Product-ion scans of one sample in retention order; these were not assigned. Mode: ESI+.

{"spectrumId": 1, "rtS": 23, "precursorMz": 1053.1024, "moz": [129.0479,130.1574,132.0993,132.1162,133.0950,136.0612,683.2814,760.0940,922.0062,923.0113,924.0137], "abundance": [84,79,55,73,63,360,52,48,999,238,48]}

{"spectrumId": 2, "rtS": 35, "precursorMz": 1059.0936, "moz": [91.0531,121.0635,122.0656,138.0896,139.0955,140.0918,220.0386,226.0440,922.0073,923.0118,924.0142,925.0228], "abundance": [58,999,153,762,43,46,77,43,402,198,63,75]}

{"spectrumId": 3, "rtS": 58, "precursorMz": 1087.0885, "moz": [120.0798,166.0843,168.0605,204.0431,226.0193,591.0365,922.0099,923.0131,1023.2311], "abundance": [43,132,55,40,62,45,999,277,44]}

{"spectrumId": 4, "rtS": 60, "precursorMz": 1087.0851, "moz": [103.0563,110.0569,120.0785,164.0898,166.0860,167.0429,177.0635,193.0000,226.0186,236.0847,672.8876,922.0085,922.1812,923.0127], "abundance": [60,65,107,84,251,52,60,63,44,57,56,999,44,248]}

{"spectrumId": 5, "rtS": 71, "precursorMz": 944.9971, "moz": [96.9168,98.9212,490.2409,519.0596,541.6780,610.8146,630.0452,656.8441,680.1773,685.7983,696.7319,704.9413,743.2372,758.6859,782.7351,817.8517,836.7250,845.9562,870.8770,871.0764,930.1998,945.0021], "abundance": [690,999,507,591,394,338,366,647,394,352,577,338,507,464,492,436,591,535,844,422,394,478]}

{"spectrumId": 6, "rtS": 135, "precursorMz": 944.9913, "moz": [145.0873,270.9072,460.9319,490.2422,570.5762,596.4808,599.8306,643.8621,644.9672,704.5197,721.6972,736.9916,747.2535,771.0505,834.0999,835.3289,836.0645,859.1147,870.0682,886.0132,940.7491,942.0665,944.9876], "abundance": [231,202,162,300,277,185,260,196,191,196,306,248,225,133,266,312,295,202,254,191,272,139,999]}

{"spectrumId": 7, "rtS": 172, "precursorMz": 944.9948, "moz": [204.0768,411.1616,479.2615,486.2847,514.1490,520.9364,536.7534,541.2623,559.0776,576.7802,591.4136,614.2739,690.7900,708.1229,715.7607,749.2548,753.8925,756.8809,758.1557,797.7229,831.0889,833.1934,846.5065,858.1190,872.8795,888.6426,936.1153,941.3287,941.4768,941.8900,942.3048,942.3842,942.5123,943.2997,943.3786,944.9981], "abundance": [367,374,330,477,279,345,382,308,242,360,411,404,382,419,272,426,330,397,646,404,294,441,360,316,264,286,463,235,352,250,250,242,257,235,257,999]}

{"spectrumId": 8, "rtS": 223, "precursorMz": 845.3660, "moz": [213.0845,230.1142,231.1151,233.1495,242.1534,244.1026,258.1076,300.1167,308.6655,313.1474,323.1315,341.1446,342.1480,372.1829,373.1301,440.2028,440.2282,441.2107,442.1897,452.1781,453.1585,470.1877,471.0848,471.1934,523.2589,524.2485,551.2393,618.2368,634.2090,635.2673,636.2741,637.2658,639.1295,647.3118,680.2853,807.9905], "abundance": [160,261,145,108,106,128,197,111,96,98,104,655,160,103,177,150,238,157,280,125,189,672,98,187,108,111,256,243,99,999,260,135,103,118,357,310]}

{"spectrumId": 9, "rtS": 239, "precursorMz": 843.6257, "moz": [140.9297,175.0458,202.0966,319.0684,363.2292,455.1971,490.1455,499.9909,609.1362,629.9162,636.8300,639.8082,664.7396,670.2194,684.0667,689.6097,701.4683,715.9149,727.8679,729.3864,776.8353,786.8959,800.8420,801.7085,803.3810,818.7909,823.2051,824.4375,825.8707,828.3576,828.7753,833.4631,837.2032,839.5574,839.6035,843.6298], "abundance": [151,113,128,108,145,102,176,119,108,106,125,147,123,104,164,147,128,132,185,106,111,111,181,113,125,119,187,108,119,147,117,125,147,138,123,999]}

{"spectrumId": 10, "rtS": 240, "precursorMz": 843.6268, "moz": [135.0017,213.1258,327.2298,377.6639,427.3522,440.9247,464.4296,504.0573,609.5581,658.3587,676.6313,699.3112,711.9100,723.0009,729.3057,739.1357,760.8838,774.1006,779.4358,793.8983,796.9986,801.4213,833.7441,836.5245,837.6058,838.0316,839.3699,839.9163,840.4451,841.7358,843.6313], "abundance": [60,139,64,112,83,67,63,77,75,67,74,71,85,72,67,82,73,63,65,69,74,66,93,71,88,78,78,85,91,66,999]}

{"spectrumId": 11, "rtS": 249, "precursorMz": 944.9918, "moz": [134.9994,138.0677,141.0667,145.0539,173.0762,175.0379,200.1374,203.1011,204.0427,212.1229,300.1640,309.1127,321.1667,377.1310,385.1760,402.1662,408.8712,413.9353,467.2227,498.7649,629.6866,644.8109,669.2265,695.2642,701.1050,710.4046,721.8522,785.2239,813.7816,837.7957,841.6321,867.1450,873.9838,881.4632,907.4067,944.9976], "abundance": [452,382,443,591,574,391,408,400,382,565,408,635,391,417,469,408,443,435,539,530,574,400,469,582,495,400,452,391,504,478,530,435,469,391,513,999]}

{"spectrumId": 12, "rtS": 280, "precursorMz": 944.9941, "moz": [135.0063,138.9029,140.0674,247.0522,330.1961,388.2134,413.2401,454.9215,492.2603,495.0295,501.0806,568.2617,580.8358,597.9628,598.9840,609.2884,611.2576,614.2986,626.1353,649.8839,664.9396,698.7964,702.7220,704.5570,715.8300,762.6123,792.5213,796.3369,825.4139,830.8140,842.9765,848.1558,865.9983,925.2120,936.9124,945.0034], "abundance": [314,256,350,241,251,214,345,214,272,220,194,262,272,209,241,246,246,194,267,204,199,194,199,282,277,235,188,188,199,282,277,282,199,209,209,999]}

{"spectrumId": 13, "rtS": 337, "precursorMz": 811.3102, "moz": [166.9338,167.9215,184.0844,268.0489,293.1804,296.2586,297.9718,310.2462,377.2547,409.1639,409.1908,423.1385,424.9232,425.1367,426.1385,427.1400,428.1375,428.5162,451.1897,497.2523,515.2767,546.7427,547.1937,550.8406,551.6948,565.2284,587.0807,622.8915,655.0682,655.6891,708.9804,713.0937,721.1904,727.9056,761.2736,807.5222], "abundance": [115,122,179,148,88,110,143,88,103,103,167,108,124,999,390,198,110,91,158,165,141,98,93,98,91,124,91,105,105,120,175,141,103,117,127,124]}

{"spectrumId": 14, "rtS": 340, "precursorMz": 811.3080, "moz": [114.8886,140.0673,184.0697,184.1695,207.9972,254.9505,280.1692,326.2776,330.2935,360.2158,366.9170,391.0305,409.1627,411.2098,415.2710,425.0704,425.1354,425.2019,426.1407,427.1362,428.1401,439.0191,462.9870,474.9498,483.0200,486.2890,522.8531,526.0671,579.0356,612.9344,643.0654,653.1968,695.0387,752.0376,769.0482,809.3530], "abundance": [91,104,78,72,54,68,61,69,65,111,74,66,173,55,66,72,999,103,195,208,77,64,65,70,55,85,69,61,81,66,59,59,72,76,76,77]}

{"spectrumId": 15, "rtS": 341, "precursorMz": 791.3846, "moz": [102.0879,105.0692,106.0708,140.0650,184.0689,184.1561,195.0268,216.0290,247.1677,256.1612,267.1252,268.1235,270.9760,299.0432,315.9830,324.9074,341.3013,367.2827,380.8149,387.1771,388.1740,401.9070,403.2552,405.1735,405.2135,409.1223,409.1624,485.9822,493.0896,605.5513,607.5328,609.9900,619.0471,628.9036,631.0940,689.0876], "abundance": [110,269,114,133,99,97,116,122,90,97,305,116,105,90,138,97,92,116,144,432,95,95,127,125,135,90,999,110,125,198,110,107,133,110,97,101]}

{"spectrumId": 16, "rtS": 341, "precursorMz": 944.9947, "moz": [98.9135,135.0017,149.0215,168.0400,229.1452,244.2700,256.9605,286.9847,356.8361,365.1260,409.1327,409.1633,425.1609,425.8128,453.3415,494.0085,541.0914,550.0804,551.0460,586.7995,598.2983,609.8137,613.3286,635.8023,645.8008,671.8932,672.9448,689.7457,709.3086,714.0495,744.8596,784.0827,840.0646,892.3385,914.3184,944.9975], "abundance": [547,657,767,616,821,657,862,671,698,534,643,889,547,794,794,725,588,602,671,780,547,643,767,588,547,876,616,547,753,671,712,602,547,602,780,999]}

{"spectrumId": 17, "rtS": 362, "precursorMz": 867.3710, "moz": [437.1951,438.1949,453.1669,454.1717,455.1663,456.1801], "abundance": [88,54,999,231,126,42]}

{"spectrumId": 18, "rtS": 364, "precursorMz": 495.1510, "moz": [98.9728,127.0432,156.0947,175.0432,184.0698,189.7853,202.1051,230.0639,233.0403,251.0835,253.0529,265.0598,277.0717,278.2063,284.1763,292.8741,293.8376,296.9021,303.1251,304.1282,305.9023,339.2809,345.9924,361.2883,368.4189,393.1286,394.8528,402.9241,432.6657,437.1943,437.9121,438.1974,439.1960,442.5166,482.1031], "abundance": [87,162,130,45,81,89,51,67,59,109,101,97,101,115,85,105,47,99,148,120,89,79,75,91,111,85,81,134,93,999,73,255,180,49,45]}

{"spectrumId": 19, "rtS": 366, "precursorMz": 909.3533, "moz": [129.1016,186.1740,281.1349,313.7572,327.1363,331.2081,372.9655,381.7814,389.7147,398.1538,400.2509,415.1932,437.1922,438.1970,438.2489,438.3072,439.2031,440.1887,453.1549,489.1357,492.1851,493.0277,493.1248,495.1502,496.1497,497.1551,499.1641,500.1571,511.0209,599.2172,652.1049,658.3433,702.3633,838.3824], "abundance": [60,44,41,52,46,41,42,54,46,44,67,43,999,245,47,44,47,43,61,47,48,41,41,281,73,94,69,59,44,50,41,56,43,42]}

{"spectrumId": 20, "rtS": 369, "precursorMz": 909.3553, "moz": [117.0357,140.0650,174.9905,184.0724,229.1450,256.0880,281.0182,288.8261,383.2666,387.0156,410.0014,437.1913,437.2717,438.1978,439.1913,439.2274,440.1967,460.1938,491.2153,491.2905,492.1398,492.2909,495.1605,496.1436,496.9152,497.1522,500.1641,568.9155,597.2141,623.9730,664.1860,703.3119,791.1504,838.9466,850.1190,861.0910], "abundance": [104,79,94,77,89,76,80,92,62,69,62,999,83,361,114,59,73,79,63,62,68,63,117,93,68,80,76,73,70,77,107,63,59,59,63,97]}

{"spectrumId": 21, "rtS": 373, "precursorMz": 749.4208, "moz": [95.0880,140.0674,158.0179,160.9551,162.0565,168.0477,168.1353,182.9603,185.0690,193.1382,218.8518,243.1434,266.8752,288.9175,325.9582,339.2796,357.1927,374.0606,386.8672,393.1798,415.2063,415.9803,421.4920,437.1927,438.1984,438.2491,439.1958,443.8055,481.7889,509.0772,559.0118,568.1337,570.5337,605.5546,620.9976,744.5773], "abundance": [107,76,77,83,102,75,86,77,82,86,90,83,85,93,76,77,90,77,83,89,155,80,100,999,123,80,86,77,92,82,92,76,96,96,82,83]}

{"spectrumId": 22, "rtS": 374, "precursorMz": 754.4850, "moz": [126.0592,184.0730,185.0825,199.1879,217.0821,217.1172,253.2710,264.2641,296.9225,299.8481,318.2876,329.1745,337.2736,344.6920,354.0588,412.5008,415.2831,417.2502,435.1666,437.1934,437.2458,438.1977,438.2490,439.2011,440.7953,491.1185,508.1267,551.2183,559.1714,565.1760,611.0755,625.0114,644.7905,659.3383,663.0902,688.9619], "abundance": [88,160,55,75,68,83,72,84,61,77,57,57,72,55,83,81,83,57,68,999,59,328,61,217,81,55,79,61,63,68,57,77,76,76,62,65]}

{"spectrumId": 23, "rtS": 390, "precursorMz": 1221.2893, "moz": [65.0707,90.8938,137.1279,167.8749,168.0320,168.8499,180.7913,196.9078,211.2060,212.9690,257.2025,273.2482,278.9094,281.9219,282.2795,283.2805,300.2885,301.2905,302.0480,302.2415,337.2661,405.2293,442.3071,461.1962,497.1852,542.3279,642.2133,671.8047,738.5624,742.5384,846.1008,906.3882,935.0382,1064.4669,1162.0952,1183.3545], "abundance": [95,178,146,125,97,88,92,92,150,104,95,143,113,245,823,525,999,319,79,86,102,141,95,97,99,123,97,123,76,109,113,102,88,79,141,81]}

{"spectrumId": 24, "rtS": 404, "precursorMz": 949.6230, "moz": [104.1058,105.1066,184.0688,185.0770,314.1375,339.2331,366.1519,372.8541,398.7172,459.2461,476.2979,478.3325,478.3825,479.3304,486.5650,494.1052,494.9274,496.3390,497.3424,498.2554,498.3508,499.2619,500.2885,518.3163,536.2926,599.1246,611.0605,612.2601,740.3140,945.5289], "abundance": [160,41,42,43,45,43,44,43,56,126,48,41,41,66,56,41,60,999,276,44,66,45,43,260,41,46,45,49,46,52]}

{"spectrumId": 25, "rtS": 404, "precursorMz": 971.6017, "moz": [104.1068,286.0558,362.0479,449.5525,459.2364,461.2391,478.3276,496.3366,497.3427,498.2610,511.4928,518.3204,518.4319,519.3243,519.3895,519.4268,520.3239,548.2864,550.2431,569.3327,576.2692,589.0854,662.0615,690.0427,690.3508,763.0839,775.5389,782.5519,806.5671,826.6473,846.9398,856.0873,882.2714,884.4929,889.0154,890.9605], "abundance": [251,58,71,54,153,52,86,260,68,80,58,999,70,423,55,93,143,52,106,51,49,60,54,73,54,64,52,87,49,81,65,60,54,58,60,51]}

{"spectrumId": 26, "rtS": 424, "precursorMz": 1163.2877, "moz": [135.0038,142.9402,166.9566,212.1024,221.0893,242.2828,243.1059,243.2882,245.0563,250.1579,276.9904,299.0979,312.0867,332.7870,349.2200,474.3084,493.3055,591.4854,599.2800,717.2923,814.8981,839.8098,868.7311,881.0078,904.8745,915.0023,921.3510,922.0061,922.9949,924.0245,973.5571,1019.1265,1033.5380,1125.1033,1129.5616,1160.0697], "abundance": [81,75,57,62,82,999,55,195,78,49,61,66,68,59,46,61,48,60,53,56,48,51,44,44,57,51,64,264,172,49,55,69,47,56,48,74]}

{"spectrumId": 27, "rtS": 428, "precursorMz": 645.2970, "moz": [122.9626,155.1052,180.9545,184.0724,188.0937,193.2126,195.0878,227.1363,268.9768,273.1333,279.1684,286.3517,286.9903,287.9914,301.8477,304.9918,368.3423,412.2584,413.2640,413.7693,442.3030,447.0229,447.7966,465.1707,465.2333,465.3230,466.2440,467.2570,468.2412,483.2688,507.1904,525.0779,605.0558,628.3053,643.2617,645.3004], "abundance": [100,84,82,77,97,73,73,97,79,118,86,73,438,102,100,79,82,91,73,89,75,71,93,70,999,86,75,79,64,70,64,68,66,64,89,175]}

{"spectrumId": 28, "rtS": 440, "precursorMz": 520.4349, "moz": [85.0971,89.0441,120.0832,124.9977,135.9874,142.0860,142.9997,149.0262,167.9780,171.0761,181.1096,184.0720,184.1101,195.0656,226.0740,241.0925,242.2852,243.2852,244.2884,247.1114,258.0768,258.1024,265.0984,274.0671,302.1345,330.9729,341.3085,382.2631,385.9057,421.2061,435.9464,454.9678,458.3363,459.2816,461.7686,463.2093], "abundance": [85,82,79,257,54,80,71,254,79,91,68,925,61,55,82,49,999,435,66,79,68,117,76,68,91,69,44,71,82,61,49,60,69,54,69,43]}

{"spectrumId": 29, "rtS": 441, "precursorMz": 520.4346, "moz": [58.9212,83.1171,86.0957,124.9999,140.0695,149.0164,166.0512,170.0816,184.0719,185.0796,185.1283,188.0391,194.1172,195.0655,210.9720,227.0583,228.1469,239.0872,242.2079,242.2838,243.2864,245.1279,251.1745,261.1547,284.1927,285.0915,348.3253,357.2261,380.2252,422.2136,445.2928,448.2167,459.3197,506.3399,508.3593,517.3084], "abundance": [73,92,104,86,74,76,85,79,454,89,80,83,58,55,50,73,71,67,76,999,292,51,71,48,41,73,50,66,83,44,48,63,77,60,44,51]}

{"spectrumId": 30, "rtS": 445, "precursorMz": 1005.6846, "moz": [104.1077,133.0317,133.9642,184.0721,222.0540,338.2744,341.3011,401.0306,427.0068,472.8853,482.3330,485.2854,487.2580,505.3163,506.3580,524.3682,524.4408,525.3751,526.2831,526.3641,527.3696,531.2590,546.3549,549.3527,581.2665,584.0303,648.3233,685.4133,720.0956,757.5859,758.5766,809.6410,858.8172,944.0195,971.4684,1001.5112], "abundance": [115,73,101,85,76,71,84,76,70,92,160,74,87,70,109,999,68,321,67,147,62,76,279,95,101,70,68,78,73,68,67,64,62,99,65,68]}

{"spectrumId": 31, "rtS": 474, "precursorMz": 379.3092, "moz": [47.9455,91.0512,100.0833,105.0333,113.0339,124.9968,167.0903,169.0773,171.1151,182.0829,183.9510,184.0724,185.0716,187.1516,189.1312,195.0860,196.0970,211.1252,228.0840,264.2769,288.2250,312.3187,331.1067,343.2282,344.3044,377.8028,379.3127], "abundance": [62,105,67,91,105,82,77,101,111,132,98,67,84,60,58,288,63,129,50,77,122,51,63,79,87,50,999]}

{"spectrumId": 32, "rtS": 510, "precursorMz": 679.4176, "moz": [125.0000,163.1058,184.0718,184.0939,186.0753,219.1723,254.1574,263.2502,264.0636,267.1170,268.1251,270.9725,279.0654,304.9119,315.1244,323.1918,327.1397,339.2879,354.2643,359.2278,373.1765,380.2447,381.2532,396.2876,397.2894,401.2347,465.2350,490.2375,495.2693,544.9169,551.3368,607.3911,630.2849,639.8479,663.4942,679.4173], "abundance": [41,36,162,39,40,34,34,35,43,51,75,35,39,36,37,61,40,47,48,40,36,38,49,40,40,41,48,44,79,41,63,54,38,48,36,999]}

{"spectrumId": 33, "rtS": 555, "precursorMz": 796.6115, "moz": [183.1215,184.0719,187.1053,204.0851,204.1050,246.9520,271.1951,320.1769,326.2451,342.3044,367.1301,367.2786,383.2975,394.9472,421.2223,437.2006,441.8306,455.2136,537.5314,589.5679,604.5131,605.5692,653.5426,654.5375,655.5535,659.6101,661.1818,737.5580,737.6741,740.5085,780.5598,792.5316,792.5799,794.5361,794.6104,796.6143], "abundance": [66,999,77,75,95,80,71,73,77,73,75,74,63,69,70,69,74,83,66,80,82,66,79,112,137,87,65,66,75,67,113,99,73,129,178,153]}

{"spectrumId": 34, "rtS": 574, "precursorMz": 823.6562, "moz": [87.0465,97.0990,136.0871,146.9803,156.1394,164.0109,183.8136,184.0716,185.0735,187.0729,189.1367,211.1339,256.8935,263.0892,304.7317,407.8388,418.7580,419.2056,423.2609,423.3210,423.9483,424.1161,424.1857,424.3288,425.3290,441.3367,523.4170,618.6022,630.6161,681.5214,689.4791,697.4936,717.3889,753.5980,802.6261,821.5176], "abundance": [65,55,62,57,55,63,62,736,98,54,54,60,86,55,54,54,72,61,79,999,58,66,54,209,79,223,59,55,70,56,55,54,54,65,55,61]}

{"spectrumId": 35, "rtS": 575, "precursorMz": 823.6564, "moz": [83.0828,88.0080,95.0860,125.0005,129.0677,146.9818,149.1282,176.1390,184.0738,185.0796,191.1817,251.2032,258.1504,277.2191,310.0396,318.1990,347.1988,381.0905,423.2782,423.3220,424.3257,425.3236,441.3422,465.4155,521.3680,553.2598,635.5134,698.4653,756.5446,764.6092,766.5728,767.4810,767.5788,782.5547,808.6046,809.6359], "abundance": [59,61,55,72,60,111,79,57,673,101,53,56,50,50,55,55,54,55,61,999,445,55,95,63,56,62,53,57,71,89,127,52,100,66,59,69]}

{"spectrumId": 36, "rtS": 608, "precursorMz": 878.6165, "moz": [97.0245,146.9832,184.0726,265.2733,266.0055,267.9966,282.2812,282.3094,283.9952,284.9989,305.9768,306.9844,323.2219,433.0212,436.9058,494.9541,518.4905,519.4901,522.1806,530.4211,536.5014,537.5085,555.5391,560.2578,577.4821,603.5328,604.5363,605.5513,616.7396,617.5148,645.4772,677.4122,689.6327,690.6462,712.6898,811.5857], "abundance": [166,178,356,247,166,172,263,181,278,293,395,184,163,166,202,166,202,408,169,193,999,223,190,190,278,205,190,329,166,190,166,187,208,166,281,172]}

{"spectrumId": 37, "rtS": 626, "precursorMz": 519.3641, "moz": [109.0706,111.0414,116.0314,120.0826,140.0815,149.0991,154.0524,166.0862,182.0526,187.1083,194.9964,197.0866,200.1065,213.0243,223.1308,249.0277,251.0520,253.0434,256.2631,289.2825,295.1158,295.1407,298.3493,307.1116,308.1245,351.1734,363.1648,394.3316,407.2443,408.2458,419.2382,423.4001,459.3458,517.3766,517.5306,519.3687], "abundance": [87,87,83,101,95,139,93,123,113,107,109,85,87,103,85,133,87,91,161,117,288,93,83,256,125,135,163,97,367,199,107,109,95,117,93,999]}

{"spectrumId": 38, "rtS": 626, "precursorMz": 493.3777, "moz": [100.9942,101.0722,104.0030,141.0690,147.1178,165.0973,184.8825,203.1068,237.7983,253.0406,254.0393,255.9323,280.9151,283.8178,306.8557,309.1038,310.1166,311.0520,332.2835,336.8212,350.9760,365.1712,381.3312,388.3661,405.3269,406.3276,421.2297,423.2160,424.8001,433.3157,434.3247,451.3284,454.3345,454.9766,455.3243,477.3052], "abundance": [104,132,96,114,110,102,126,116,108,230,194,100,138,108,116,184,96,96,122,130,128,188,138,126,999,260,174,164,98,601,380,556,116,112,102,98]}

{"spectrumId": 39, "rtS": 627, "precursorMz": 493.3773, "moz": [79.0523,86.0996,112.1101,155.0137,177.0951,189.1230,226.9507,253.0439,256.2630,265.1988,271.0414,273.0874,287.7933,307.1620,308.1976,309.1074,318.8481,336.7955,346.3103,365.1640,381.8086,382.3789,384.4155,397.3926,405.3238,405.3765,406.3287,406.3988,407.3348,433.3220,434.3253,439.2357,444.4253,451.3319,452.3307,493.3723], "abundance": [109,92,91,87,91,82,66,213,100,78,84,92,70,91,76,235,75,82,66,186,97,79,78,103,999,106,280,125,255,579,318,73,70,337,180,142]}

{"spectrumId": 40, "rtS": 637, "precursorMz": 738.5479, "moz": [80.0576,109.0996,124.9990,127.1462,145.0849,164.0084,184.0717,184.1048,185.0764,186.0778,209.0392,209.1053,243.0844,265.1599,284.7260,297.2446,341.3012,366.1444,399.1699,435.3283,465.3524,522.4213,562.3770,570.3103,576.5079,579.5140,600.5074,600.6097,601.4967,619.5200,622.3107,673.6406,675.4838,684.4928,735.5281,738.5445], "abundance": [80,72,62,67,57,126,606,63,116,65,55,60,77,63,64,66,64,55,64,67,75,86,54,61,60,63,98,76,85,88,60,57,60,62,57,999]}

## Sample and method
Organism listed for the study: Homo sapiens
Mass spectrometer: maXis
Study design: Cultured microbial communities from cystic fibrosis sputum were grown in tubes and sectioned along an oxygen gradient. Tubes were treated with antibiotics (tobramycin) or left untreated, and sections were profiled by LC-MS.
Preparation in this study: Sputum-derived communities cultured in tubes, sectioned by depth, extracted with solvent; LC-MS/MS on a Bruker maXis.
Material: sputum culture section
Treatment: tobramycin
Project: 3D WinCF Tubes
Tags: cystic fibrosis
Repository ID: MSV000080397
